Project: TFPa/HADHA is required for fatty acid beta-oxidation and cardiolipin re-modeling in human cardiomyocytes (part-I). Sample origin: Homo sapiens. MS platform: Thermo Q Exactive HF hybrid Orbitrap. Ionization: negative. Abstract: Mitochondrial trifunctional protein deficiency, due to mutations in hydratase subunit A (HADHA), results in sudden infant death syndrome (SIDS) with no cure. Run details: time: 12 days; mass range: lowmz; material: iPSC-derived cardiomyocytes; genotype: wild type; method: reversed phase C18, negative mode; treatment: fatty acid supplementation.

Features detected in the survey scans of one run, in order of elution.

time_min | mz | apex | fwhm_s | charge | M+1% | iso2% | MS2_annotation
5.14 | 836.5824 | 1.5e6 | 4 | 1 | 49 | - | C47H83NO9P-
5.19 | 826.5982 | 5.8e6 | 4 | 1 | 51 | 13 | C46H85NO9P-
5.19 | 491.3595 | 4.2e6 | 17 | 1 | 37 | - |
5.19 | 812.5826 | 2.0e6 | 3 | 1 | 53 | - | C44H82NO7P [M+HCOO]-
5.19 | 800.5822 | 1.5e6 | 4 | 1 | 38 | - | C42H80NO7P [M+CH3COO]-
5.23 | 100.9323 | 4.1e6 | 3 | - | - | - |
5.24 | 722.5139 | 1.4e8 | 4 | 1 | 45 | 12 | C41H74NO7P [M-H]-
5.24 | 789.6137 | 7.1e6 | 4 | 1 | 47 | 14 | C41H83N2O6P [M+CH3COO]-
5.24 | 852.6131 | 2.3e6 | 4 | 1 | 54 | 12 | C46H84NO7P [M+CH3COO]-
5.24 | 822.4397 | 1.8e6 | 3 | - | - | - |
5.24 | 180.6283 | 1.6e6 | 4 | 2 | 11 | - |
5.24 | 775.5976 | 1.6e6 | 4 | 1 | 39 | - | SM 36:1;O2, C41H83N2O6P [M+HCOO]-
5.26 | 868.6083 | 3.3e6 | 4 | 1 | 43 | 14 | PC 38:4, C46H84NO8P [M+CH3COO]-
5.30 | 748.5294 | 8.8e7 | 4 | 1 | 47 | 13 | C43H76NO7P [M-H]-
5.30 | 158.9745 | 3.7e6 | 7 | - | - | - |
5.30 | 100.9323 | 3.1e6 | 3 | - | - | - |
5.33 | 792.5771 | 2.7e7 | 4 | 1 | 45 | 12 |
5.33 | 778.5614 | 6.2e6 | 4 | 1 | 49 | 12 |
5.33 | 100.9323 | 2.9e6 | 3 | - | - | - |
5.36 | 473.4000 | 1.1e7 | 3 | 1 | 34 | 7 | C31H53O3-
5.36 | 840.5767 | 9.8e6 | 5 | 1 | 49 | 15 |
5.36 | 581.5266 | 3.3e6 | 3 | 1 | 33 | 8 | C35H69N2O4-
5.36 | 381.3737 | 2.1e6 | 3 | 1 | 28 | - |
5.36 | 519.4060 | 1.5e6 | 3 | 1 | 32 | - | C32H55O5-
5.38 | 698.5138 | 1.2e7 | 3 | 1 | 45 | 11 | C39H74NO7P [M-H]-
5.39 | 751.5475 | 3.2e6 | 3 | 1 | 28 | - |
5.40 | 818.5928 | 9.8e7 | 4 | 1 | 49 | 14 |
5.40 | 804.5772 | 1.6e7 | 5 | 1 | 50 | 13 |
5.40 | 774.5452 | 7.6e6 | 3 | 1 | 45 | 16 | C45H78NO7P [M-H]-
5.40 | 766.5402 | 3.8e7 | 3 | 1 | 48 | 13 |
5.40 | 724.5296 | 2.2e7 | 3 | 1 | 46 | 10 | C41H76NO7P [M-H]-
5.40 | 790.5405 | 5.9e6 | 3 | 1 | 52 | - |
5.40 | 740.5248 | 4.0e6 | 3 | 1 | 49 | 14 | PE 36:3, C41H76NO8P [M-H]-
5.43 | 736.5297 | 3.8e6 | 3 | 1 | 52 | 13 |
5.44 | 868.6084 | 7.9e6 | 4 | 1 | 51 | 15 | PC 38:4, C46H84NO8P [M+CH3COO]-
5.44 | 792.5552 | 5.6e6 | 5 | 1 | 50 | 16 | PE 40:5, C45H80NO8P [M-H]-
5.44 | 690.5084 | 1.3e6 | 4 | 1 | 41 | 10 |
5.45 | 854.5925 | 2.0e6 | 4 | 1 | 49 | 16 | PC 38:4, C46H84NO8P [M+HCOO]-
5.48 | 596.5264 | 4.2e7 | 3 | 1 | 40 | 8 | Cer 34:1;O2, C34H67NO3 [M+CH3COO]-
5.48 | 536.5046 | 3.2e6 | 3 | 1 | 31 | 7 |
5.48 | 846.6152 | 1.9e6 | 8 | - | - | - |
5.49 | 582.5107 | 2.4e7 | 3 | 1 | 40 | 8 | C35H68NO5-
5.49 | 572.4819 | 3.7e6 | 3 | 1 | 41 | 32 |
5.50 | 599.5009 | 3.0e6 | 3 | 1 | 36 | 8 |
5.54 | 716.5246 | 1.5e7 | 4 | 1 | 42 | 10 | PE 34:1, C39H76NO8P [M-H]-
5.54 | 844.6085 | 1.2e7 | 8 | 1 | 52 | - | PC 36:2, C44H84NO8P [M+CH3COO]-
5.54 | 830.5931 | 4.0e6 | 7 | 1 | 55 | 13 | PC 36:2, C44H84NO8P [M+HCOO]-
5.54 | 736.5298 | 2.1e6 | 3 | 1 | 57 | 13 |
5.58 | 766.5401 | 7.6e7 | 4 | 1 | 47 | 13 |
5.58 | 622.5421 | 3.1e6 | 4 | 1 | 41 | 9 |
5.58 | 608.5266 | 1.6e6 | 4 | 1 | 41 | 10 | C37H70NO5-
5.59 | 100.9323 | 3.3e6 | 10 | - | - | - |
5.62 | 792.5555 | 2.6e6 | 5 | 1 | 52 | 17 | PE 40:5, C45H80NO8P [M-H]-
5.62 | 776.5823 | 2.2e6 | 5 | 1 | 42 | - | PC O-32:1, C40H80NO7P [M+CH3COO]-
5.63 | 742.5405 | 1.1e7 | 8 | 1 | 48 | 10 |
5.63 | 816.5773 | 1.5e6 | 6 | 1 | 44 | - | PS 38:1, C44H84NO10P [M-H]-
5.67 | 802.5981 | 2.6e6 | 4 | 1 | 52 | - |
5.69 | 750.5451 | 5.1e7 | 4 | 1 | 48 | 12 |
5.69 | 598.5172 | 6.8e6 | 4 | 1 | 38 | 9 |
5.69 | 571.4979 | 4.3e6 | 4 | 1 | 38 | 30 |
5.69 | 724.5297 | 2.2e6 | 4 | 1 | 42 | 10 |
5.70 | 595.5424 | 6.2e7 | 4 | 1 | 40 | 9 | C36H71N2O4-
5.70 | 581.5267 | 3.9e7 | 4 | 1 | 40 | 9 | C35H69N2O4-
5.70 | 695.5042 | 4.0e6 | 4 | 1 | 51 | 17 |
5.70 | 778.5984 | 2.2e6 | 4 | 1 | 52 | 13 | C40H82NO7P [M+CH3COO]-
5.70 | 535.5206 | 1.6e6 | 4 | 1 | 40 | - |
5.70 | 852.6134 | 1.5e6 | 4 | 1 | 42 | - | C46H84NO7P [M+CH3COO]-
5.72 | 395.3893 | 7.3e6 | 4 | 1 | 32 | 4 |
5.72 | 870.6241 | 2.0e6 | 5 | 1 | 52 | 15 | PC 38:3, C46H86NO8P [M+CH3COO]-
5.73 | 141.0159 | 3.5e6 | 4 | - | - | - |
5.75 | 776.5610 | 7.0e6 | 4 | 1 | 53 | 12 | C45H80NO7P [M-H]-
5.76 | 100.9325 | 1.9e6 | 3 | - | - | - |
5.76 | 804.6136 | 6.3e6 | 4 | 1 | 48 | 14 |
5.76 | 674.5136 | 4.8e6 | 4 | 1 | 45 | 10 | C37H74NO7P [M-H]-
5.76 | 790.5978 | 2.4e6 | 3 | 1 | 45 | 13 |
5.76 | 449.3126 | 1.3e6 | 55 | 1 | 33 | - |
5.80 | 587.5011 | 1.4e6 | 5 | - | - | - |
5.83 | 596.5265 | 2.1e7 | 4 | 1 | 39 | 9 | C36H70NO5-
5.84 | 610.5421 | 2.2e7 | 4 | 1 | 41 | 9 | Cer 35:1;O2, C35H69NO3 [M+CH3COO]-
5.84 | 158.9745 | 5.9e6 | 5 | 1 | 3 | 3 |
5.84 | 100.9323 | 3.9e6 | 5 | - | - | - |
5.84 | 586.4978 | 3.8e6 | 5 | - | - | - |
5.84 | 710.5042 | 2.7e6 | 5 | 1 | 46 | 16 |
5.84 | 550.5203 | 1.6e6 | 5 | 1 | 38 | 8 |
5.84 | 700.5296 | 2.6e7 | 4 | 1 | 42 | 10 | C39H76NO7P [M-H]-
5.84 | 613.5166 | 6.5e6 | 5 | 1 | 41 | 8 |
5.84 | 768.5557 | 5.6e6 | 4 | 1 | 48 | 15 | PE 38:3, C43H80NO8P [M-H]-
5.87 | 750.5452 | 8.5e7 | 4 | 1 | 48 | 12 | C43H78NO7P [M-H]-
5.89 | 776.5610 | 5.4e6 | 5 | 1 | 54 | 15 | C45H80NO7P [M-H]-
5.91 | 100.9324 | 3.1e6 | 5 | - | - | - |
5.92 | 726.5455 | 9.3e6 | 5 | 1 | 45 | 11 | C41H78NO7P [M-H]-
5.92 | 595.5426 | 2.6e6 | 4 | 1 | 39 | 7 | C36H71N2O4-
5.92 | 817.6458 | 1.8e6 | 3 | 1 | 47 | 15 | C43H87N2O6P [M+CH3COO]-
5.93 | 609.5581 | 2.5e6 | 4 | 1 | 41 | 9 | C37H73N2O4-
5.96 | 820.6090 | 5.9e6 | 3 | 1 | 46 | 13 | PC 34:0, C42H84NO8P [M+CH3COO]-
5.96 | 806.5932 | 2.6e6 | 3 | 1 | 43 | 13 |
6.01 | 158.9745 | 2.1e6 | 2 | - | - | - |
6.03 | 794.5719 | 1.1e7 | 5 | 1 | 51 | 13 | PE 40:4, C45H82NO8P [M-H]-
6.04 | 846.6242 | 1.3e7 | 6 | 1 | 52 | 15 | PC 36:1, C44H86NO8P [M+CH3COO]-
6.04 | 768.5560 | 7.6e6 | 5 | 1 | 46 | - | PE 38:3, C43H80NO8P [M-H]-
6.04 | 609.5580 | 6.5e6 | 4 | 1 | 44 | 10 | C37H73N2O4-
6.04 | 832.6089 | 4.2e6 | 6 | 1 | 54 | 16 |
6.05 | 595.5426 | 4.0e6 | 5 | 1 | 42 | 8 | C36H71N2O4-
6.09 | 675.5213 | 1.7e6 | 4 | 1 | 44 | 12 |
6.09 | 661.5058 | 1.2e6 | 4 | 1 | 40 | 10 |
6.10 | 718.5403 | 8.3e6 | 4 | 1 | 44 | 12 | PE 34:0, C39H78NO8P [M-H]-
6.10 | 409.4053 | 2.0e6 | 4 | 1 | 27 | 4 |
6.11 | 158.9745 | 4.9e6 | 8 | - | - | - |
6.11 | 100.9324 | 3.1e6 | 7 | - | - | - |
6.15 | 600.5135 | 2.6e6 | 5 | - | - | - |
6.16 | 610.5421 | 1.3e7 | 4 | 1 | 41 | 8 | C37H72NO5-
6.16 | 624.5578 | 1.3e7 | 4 | 1 | 43 | 10 | C36H71NO3 [M+CH3COO]-
6.18 | 744.5562 | 3.0e7 | 5 | 1 | 43 | 11 |
6.18 | 752.5609 | 7.9e6 | 5 | 1 | 50 | 14 | C43H80NO7P [M-H]-
6.18 | 627.5326 | 3.5e6 | 5 | 1 | 42 | 9 |
6.18 | 724.5203 | 1.5e6 | 5 | 1 | 56 | 17 |
6.19 | 608.5632 | 2.3e6 | 4 | 1 | 40 | - |
6.19 | 594.5474 | 2.2e6 | 4 | 1 | 42 | 9 |
6.21 | 770.5716 | 2.1e6 | 6 | 1 | 48 | 14 | PE 38:2, C43H82NO8P [M-H]-
6.22 | 100.9323 | 4.2e6 | 4 | - | - | - |
6.24 | 651.5213 | 1.7e6 | 5 | 1 | 41 | 9 |
6.25 | 100.9324 | 4.9e6 | 4 | - | - | - |
6.29 | 158.9745 | 7.3e6 | 19 | - | - | - |
6.29 | 115.9195 | 1.3e6 | 9 | - | - | - |
6.29 | 491.3596 | 2.7e6 | 7 | - | - | - |
6.32 | 778.5768 | 2.0e7 | 5 | 1 | 51 | 15 | C45H81NO7P-
6.34 | 752.5610 | 2.6e6 | 5 | 1 | 59 | - | C43H80NO7P [M-H]-
6.36 | 806.6293 | 1.2e6 | 5 | 1 | 39 | 13 | C42H86NO7P [M+CH3COO]-
6.39 | 609.5580 | 7.2e7 | 5 | 1 | 42 | 9 | C37H73N2O4-
6.39 | 623.5736 | 6.0e7 | 5 | 1 | 43 | 10 | C38H75N2O4-
6.39 | 626.5483 | 1.3e7 | 5 | - | - | - |
6.39 | 599.5296 | 1.3e7 | 5 | 1 | 41 | 31 |
6.39 | 563.5522 | 6.4e6 | 4 | 1 | 42 | 8 | C36H71N2O2-
6.42 | 723.5359 | 8.0e6 | 6 | 1 | 55 | 18 |
6.42 | 627.5515 | 4.9e6 | 5 | 1 | 21 | 4 |
6.42 | 702.5452 | 6.4e6 | 4 | 1 | 40 | - | C39H78NO7P [M-H]-
6.42 | 780.5923 | 2.3e6 | 5 | 1 | 50 | 14 |
6.46 | 100.9323 | 5.1e6 | 6 | - | - | - |
6.46 | 115.9195 | 1.3e6 | 11 | - | - | - |
6.47 | 728.5611 | 1.2e7 | 5 | 1 | 46 | 11 | C41H79NO7P-
6.48 | 424.4244 | 2.5e6 | 5 | - | - | - |
6.50 | 423.4210 | 8.0e6 | 5 | - | - | - |
6.51 | 796.5873 | 4.3e6 | 5 | 1 | 51 | 15 | PE 40:3, C45H84NO8P [M-H]-
6.57 | 871.6925 | 1.1e7 | 6 | 1 | 55 | 15 | C49H96N2O8P-
6.57 | 857.6767 | 4.5e6 | 6 | 1 | 53 | 16 | C48H94N2O8P-
6.57 | 754.5766 | 2.0e6 | 5 | 1 | 53 | 14 | C43H82NO7P [M-H]-
6.60 | 845.6767 | 5.8e6 | 5 | 1 | 49 | - |
6.60 | 831.6613 | 2.7e6 | 5 | 1 | 54 | 16 |
6.60 | 623.5739 | 2.5e6 | 5 | - | - | - | C38H75N2O4-
6.62 | 637.5897 | 2.0e6 | 4 | 1 | 39 | - | C39H77N2O4-
6.63 | 529.4628 | 2.9e7 | 5 | 1 | 37 | 7 | C35H61O3-
6.66 | 367.2441 | 1.6e6 | 11 | - | - | - |
6.70 | 627.5213 | 2.1e6 | 4 | 1 | 42 | 9 |
6.70 | 115.9195 | 1.5e6 | 7 | - | - | - |
6.71 | 737.5520 | 1.4e6 | 5 | - | - | - |
6.73 | 613.5451 | 1.2e6 | 5 | 1 | 38 | 31 |
6.74 | 640.5642 | 1.5e6 | 5 | 1 | 40 | 10 |
6.74 | 623.5739 | 2.9e6 | 5 | 1 | 46 | 12 | C38H75N2O4-
6.74 | 127.0001 | 1.3e6 | 8 | - | - | - |
6.75 | 158.9745 | 9.7e6 | 19 | - | - | - |
6.75 | 100.9324 | 6.3e6 | 13 | - | - | - |
6.75 | 637.5897 | 2.8e6 | 5 | 1 | 41 | 9 | C39H77N2O4-
6.76 | 639.5213 | 1.7e6 | 4 | 1 | 45 | 10 |
6.77 | 703.5528 | 5.5e6 | 4 | 1 | 44 | 14 |
6.77 | 653.5371 | 4.2e6 | 4 | 1 | 41 | 12 |
6.77 | 689.5371 | 3.5e6 | 4 | 1 | 50 | 13 |
6.77 | 772.5873 | 1.3e6 | 6 | - | - | - | PE 38:1, C43H84NO8P [M-H]-
6.82 | 780.5927 | 4.1e6 | 5 | 1 | 55 | 15 | C45H84NO7P [M-H]-
6.82 | 679.5526 | 1.6e6 | 5 | 1 | 39 | 6 |
6.84 | 652.5892 | 2.0e6 | 4 | 1 | 38 | 11 |
6.84 | 638.5735 | 1.7e6 | 4 | 1 | 46 | 12 |
6.84 | 655.5642 | 1.7e6 | 4 | 1 | 47 | 10 |
6.85 | 628.5449 | 1.4e6 | 4 | 1 | 46 | 30 |
6.85 | 115.9195 | 1.4e6 | 5 | - | - | - |
6.87 | 437.4365 | 1.8e6 | 5 | 1 | 33 | 6 |
6.89 | 127.0001 | 1.4e6 | 5 | 1 | 6 | - |
6.92 | 704.6209 | 3.5e6 | 3 | 1 | 50 | 14 |
6.92 | 680.5777 | 3.1e6 | 4 | 1 | 67 | 43 |
6.92 | 707.5956 | 2.8e6 | 4 | 1 | 50 | 10 |
6.92 | 690.6050 | 2.6e6 | 4 | 1 | 53 | 14 | C43H80NO5-
6.92 | 804.5828 | 1.5e6 | 4 | 1 | 60 | 19 |
6.96 | 158.9745 | 9.2e6 | 3 | - | - | - |
6.96 | 115.9195 | 1.6e6 | 5 | - | - | - |
7.05 | 627.5608 | 1.1e7 | 6 | 1 | 44 | 34 |
7.05 | 654.5799 | 1.0e7 | 6 | 1 | 43 | 11 |
7.05 | 751.5673 | 7.8e6 | 6 | 1 | 58 | 17 |
7.05 | 127.0001 | 1.5e6 | 11 | - | - | - |
7.06 | 651.6052 | 3.4e7 | 5 | 1 | 45 | 11 | C40H79N2O4-
7.06 | 637.5896 | 3.4e7 | 5 | 1 | 45 | 11 | C39H77N2O4-
7.08 | 591.5838 | 3.3e6 | 5 | 1 | 42 | - | C38H75N2O2-
7.10 | 756.5923 | 1.5e6 | 5 | 1 | 43 | 13 |
7.11 | 127.0001 | 1.5e6 | 8 | - | - | - |
7.15 | 100.9323 | 6.3e6 | 4 | - | - | - |
7.16 | 115.9195 | 1.6e6 | 4 | - | - | - |
7.23 | 873.7081 | 4.4e6 | 5 | 1 | 53 | 15 |
7.23 | 859.6925 | 2.5e6 | 5 | 1 | 53 | 18 | SM 42:1;O2, C47H95N2O6P [M+HCOO]-
7.25 | 451.4522 | 5.1e6 | 4 | 1 | 34 | 6 |
7.25 | 127.0001 | 1.5e6 | 5 | - | - | - |
7.31 | 115.9195 | 1.7e6 | 2 | - | - | - |
7.31 | 367.2441 | 1.6e6 | 20 | - | - | - |
